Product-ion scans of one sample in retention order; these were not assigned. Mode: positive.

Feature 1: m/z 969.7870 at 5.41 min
#m/z, Height
117.0905, 37
175.1322, 75
233.1754, 44
291.2175, 66
407.2989, 46
657.4788, 1000
675.3235, 29
723.5272, 48
952.7511, 250
969.7866, 950

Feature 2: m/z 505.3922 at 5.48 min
#m/z, Height
59.0632, 547
97.1016, 12
149.0965, 20
195.0309, 34
403.3413, 81
427.3563, 33
445.3464, 28
445.3683, 73
505.3926, 1000

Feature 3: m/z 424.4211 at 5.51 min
#m/z, Height
59.0630, 1000
149.0218, 58
162.9491, 64
239.1493, 172
250.2521, 63
355.2541, 114
364.2555, 319
364.7531, 36
407.3530, 61
424.4250, 582

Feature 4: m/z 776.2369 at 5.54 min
#m/z, Height
223.0635, 88
281.0513, 236
341.0179, 213
355.0703, 575
371.1012, 553
429.0883, 286
445.1194, 313
503.1065, 199
741.1940, 202
776.2302, 1000

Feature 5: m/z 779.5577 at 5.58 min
#m/z, Height
184.0730, 1000
355.0687, 310
356.0701, 371
357.0678, 390
358.0687, 268
371.0997, 247
372.1020, 377
373.0982, 366
374.0993, 259
744.1924, 424

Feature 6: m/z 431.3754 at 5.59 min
#m/z, Height
116.9682, 43
164.1114, 34
165.0887, 82
166.0951, 83
167.0683, 40
167.0962, 37
175.1147, 24
195.0354, 195
237.0831, 264
431.3744, 1000

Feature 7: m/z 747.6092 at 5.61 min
#m/z, Height
184.0729, 322
689.5554, 1000
747.6024, 239

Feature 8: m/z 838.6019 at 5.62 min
#m/z, Height
184.0727, 107
780.5491, 1000
838.6034, 160

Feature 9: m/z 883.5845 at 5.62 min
#m/z, Height
184.0725, 189
437.3549, 119
469.3294, 95
469.3610, 361
689.5530, 1000
883.5814, 234

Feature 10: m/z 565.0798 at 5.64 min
#m/z, Height
116.9700, 21
195.0363, 188
268.9499, 26
310.9922, 26
329.0054, 109
353.0365, 57
371.0532, 1000
565.0864, 92

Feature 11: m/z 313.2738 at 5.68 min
#m/z, Height
57.0729, 51
59.0635, 26
71.0896, 23
91.0548, 308
95.0880, 27
119.0918, 30
123.1158, 30
149.0254, 497
205.0881, 68
313.2726, 1000

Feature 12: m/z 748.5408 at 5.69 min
#m/z, Height
184.0734, 376
185.0756, 33
689.5438, 30
689.5723, 15
690.5089, 17
690.5570, 545
730.5302, 14
748.5477, 1000

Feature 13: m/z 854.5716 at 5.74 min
#m/z, Height
184.0733, 143
577.5161, 837
837.5459, 104
854.5656, 1000

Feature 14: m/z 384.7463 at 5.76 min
#m/z, Height
59.0654, 59
124.9999, 51
265.0817, 66
319.1964, 1000
337.2008, 103
384.7521, 224

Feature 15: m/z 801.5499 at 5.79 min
#m/z, Height
184.0731, 697
185.0752, 90
219.1734, 1000
444.2126, 34
742.4591, 36
743.5386, 153
780.5560, 54
784.5089, 39
784.5341, 99

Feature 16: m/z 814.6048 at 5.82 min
#m/z, Height
184.0732, 138
756.5513, 1000
814.6034, 164

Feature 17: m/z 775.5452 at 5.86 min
#m/z, Height
124.9958, 23
184.0729, 887
185.0759, 164
699.5658, 69
703.5415, 34
703.5665, 160
715.2573, 46
717.5821, 1000
717.6152, 327

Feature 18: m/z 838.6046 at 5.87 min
#m/z, Height
184.0734, 127
780.5518, 1000
838.6057, 140

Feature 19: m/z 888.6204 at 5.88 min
#m/z, Height
184.0735, 85
627.5320, 44
628.5331, 305
830.5650, 1000
888.6140, 199

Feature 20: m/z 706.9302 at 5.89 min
#m/z, Height
124.9989, 27
184.0730, 1000
185.0763, 493
186.0773, 358
187.0806, 60
688.5719, 59

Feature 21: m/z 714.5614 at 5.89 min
#m/z, Height
184.0729, 387
520.5110, 21
542.4842, 301
543.4850, 23
573.4860, 60
666.4789, 436
667.4812, 27
685.5436, 32
703.5717, 1000
704.5819, 24

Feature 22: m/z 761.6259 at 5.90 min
#m/z, Height
184.0735, 304
703.5729, 1000
761.6248, 124

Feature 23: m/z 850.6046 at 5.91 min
#m/z, Height
184.0736, 135
792.5496, 1000
850.6010, 182

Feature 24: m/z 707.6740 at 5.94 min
#m/z, Height
124.9999, 36
184.0730, 1000
185.0759, 483
186.0783, 603
187.0809, 157
188.0862, 28
650.4990, 31
689.5712, 30
705.3146, 69

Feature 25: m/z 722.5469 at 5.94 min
#m/z, Height
184.0735, 18
280.2647, 16
462.7968, 22
502.4918, 75
503.5084, 13
520.5035, 92
682.4442, 30
693.0159, 69
693.5044, 11
722.5455, 1000

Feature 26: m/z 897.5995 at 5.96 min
#m/z, Height
184.0732, 195
703.5718, 1000
897.5995, 176

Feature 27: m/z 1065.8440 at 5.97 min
#m/z, Height
184.0736, 162
542.4877, 46
666.4798, 180
703.5709, 1000
704.5767, 37
725.5518, 735
1065.8407, 310

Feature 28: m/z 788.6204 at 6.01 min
#m/z, Height
184.0737, 231
603.5315, 393
647.5020, 120
730.5355, 110
770.6135, 12
788.6223, 1000

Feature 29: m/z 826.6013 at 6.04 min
#m/z, Height
184.0733, 150
627.5356, 33
768.5504, 1000
826.5897, 423

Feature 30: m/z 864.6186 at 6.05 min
#m/z, Height
184.0738, 106
806.5671, 1000
864.6166, 191

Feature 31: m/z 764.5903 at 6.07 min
#m/z, Height
184.0732, 224
337.2731, 23
623.5009, 313
706.5350, 1000

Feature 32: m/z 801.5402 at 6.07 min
#m/z, Height
184.0738, 1000
185.0755, 73
444.2220, 43
502.3268, 121
503.2879, 86
743.5620, 42
744.5428, 56
757.5743, 42
798.5427, 72
798.9615, 58

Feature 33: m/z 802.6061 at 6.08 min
#m/z, Height
184.0730, 142
743.4613, 22
744.5493, 1000
802.5959, 308

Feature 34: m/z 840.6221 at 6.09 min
#m/z, Height
184.0728, 112
782.5634, 1000
840.6141, 183

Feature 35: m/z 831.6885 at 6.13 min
#m/z, Height
184.0730, 610
185.0772, 65
648.4888, 76
732.5502, 80
744.5609, 25
772.4831, 83
773.5756, 61
828.8652, 23
828.9211, 21
831.6895, 1000

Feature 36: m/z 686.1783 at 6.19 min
#m/z, Height
223.0641, 172
267.0006, 98
281.0510, 302
297.0833, 125
341.0138, 74
355.0696, 788
371.1017, 523
373.0804, 64
429.0901, 178
686.1797, 1000

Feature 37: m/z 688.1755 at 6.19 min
#m/z, Height
223.0647, 122
281.0507, 175
283.0478, 138
355.0708, 400
356.0722, 212
357.0676, 445
371.1009, 242
372.0998, 150
373.0978, 280
688.1785, 1000

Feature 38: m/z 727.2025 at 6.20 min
#m/z, Height
59.0640, 153
146.9827, 49
184.0754, 222
544.4991, 91
544.5217, 66
586.4897, 226
668.4914, 503
668.5266, 188
682.4956, 21
727.2043, 1000

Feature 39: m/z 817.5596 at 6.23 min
#m/z, Height
184.0732, 353
645.4807, 78
758.5656, 76
759.5677, 1000
769.4753, 100
806.5652, 586
807.5779, 121
808.5734, 144
809.5814, 148
810.5854, 102

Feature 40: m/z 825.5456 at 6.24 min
#m/z, Height
184.0743, 125
478.3159, 47
478.3291, 74
623.5010, 51
697.4095, 53
766.5694, 52
767.5760, 297
806.5889, 48
807.5834, 117
825.5424, 1000

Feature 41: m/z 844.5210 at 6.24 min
#m/z, Height
184.0714, 36
623.4851, 17
628.5400, 15
645.4738, 45
785.4090, 19
785.4294, 60
785.4594, 116
785.5731, 30
786.5803, 184
844.5148, 1000

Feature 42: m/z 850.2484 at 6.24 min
#m/z, Height
266.9975, 57
281.0504, 111
341.0170, 126
355.0696, 486
371.1000, 372
429.0861, 212
445.1183, 206
503.1052, 65
815.2138, 154
850.2463, 1000

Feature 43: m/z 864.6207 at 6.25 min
#m/z, Height
184.0728, 115
806.5640, 1000
864.6183, 129

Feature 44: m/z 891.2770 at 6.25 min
#m/z, Height
59.0631, 89
184.0711, 168
806.5583, 77
806.5878, 43
832.5778, 196
832.6190, 20
833.5837, 940
873.5804, 27
891.2744, 1000

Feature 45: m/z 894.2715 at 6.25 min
#m/z, Height
59.0624, 40
184.0776, 48
617.5425, 458
806.5703, 75
807.5385, 150
807.5666, 150
807.5906, 25
834.4949, 102
877.6614, 156
894.2750, 1000

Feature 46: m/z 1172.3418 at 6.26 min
#m/z, Height
184.0720, 217
758.5624, 789
770.5676, 145
780.5449, 676
781.5578, 89
782.5645, 927
804.5449, 1000
806.5751, 196
828.5537, 130
1172.3358, 930

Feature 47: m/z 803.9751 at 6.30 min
#m/z, Height
125.0026, 26
184.0732, 669
185.0768, 45
621.4891, 153
745.4733, 173
758.5656, 1000
759.5707, 48
782.5651, 789
783.5670, 577
784.5666, 136

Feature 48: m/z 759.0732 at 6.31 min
#m/z, Height
86.0982, 46
125.0006, 100
184.0733, 1000
184.9628, 36
185.0759, 145
496.3377, 34
756.1235, 51
757.1291, 42

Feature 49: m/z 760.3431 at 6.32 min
#m/z, Height
86.0977, 30
124.9998, 63
184.0731, 1000
185.0761, 486
186.0777, 228
758.1278, 100

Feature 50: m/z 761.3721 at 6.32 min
#m/z, Height
124.9998, 31
184.0733, 1000
185.0763, 443
186.0775, 322
187.0800, 43
759.1271, 47

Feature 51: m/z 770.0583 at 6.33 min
#m/z, Height
184.0724, 230
579.5299, 143
580.5351, 1000
581.5371, 343
597.4798, 60
598.4890, 57
721.4745, 89
758.5645, 453
759.5645, 411
770.0512, 68

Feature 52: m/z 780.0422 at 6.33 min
#m/z, Height
184.0729, 469
185.0756, 51
575.5034, 35
597.4819, 118
721.4709, 157
758.5654, 673
759.5662, 1000
760.5717, 474

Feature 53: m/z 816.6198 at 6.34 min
#m/z, Height
184.0736, 146
758.5657, 1000
816.6163, 141

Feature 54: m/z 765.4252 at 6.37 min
#m/z, Height
579.5317, 86
580.5354, 125
623.4997, 85
624.5041, 1000

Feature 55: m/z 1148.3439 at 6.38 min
#m/z, Height
184.0729, 74
597.4819, 34
721.4774, 81
758.5652, 785
759.5653, 82
780.5477, 1000
781.5513, 84
1148.3358, 245

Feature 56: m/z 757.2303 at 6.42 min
#m/z, Height
124.9989, 22
184.0732, 1000
185.0777, 111
496.3455, 21
575.5042, 24
579.5173, 37
732.5461, 20
754.5370, 25

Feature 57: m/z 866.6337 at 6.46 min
#m/z, Height
184.0731, 113
808.5818, 1000
866.6334, 184

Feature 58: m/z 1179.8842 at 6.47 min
#m/z, Height
184.0738, 94
758.5650, 1000
759.5707, 425
760.5688, 26
782.5641, 214
783.5704, 116
784.5805, 626
785.5843, 143
808.5804, 330
809.5897, 173

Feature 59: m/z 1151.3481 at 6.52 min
#m/z, Height
184.0724, 140
746.5638, 24
758.5632, 1000
759.5682, 781
760.5735, 227
784.5799, 526
785.5859, 442
786.5928, 150

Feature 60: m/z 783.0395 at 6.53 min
#m/z, Height
124.9993, 31
184.0742, 1000
185.0777, 51
758.5686, 84
759.5658, 75
780.5470, 103

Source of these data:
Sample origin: Homo sapiens
Method: positive mode QTOF
Clinical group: bipolar disorder (type I)
Material: fasted plasma
Project: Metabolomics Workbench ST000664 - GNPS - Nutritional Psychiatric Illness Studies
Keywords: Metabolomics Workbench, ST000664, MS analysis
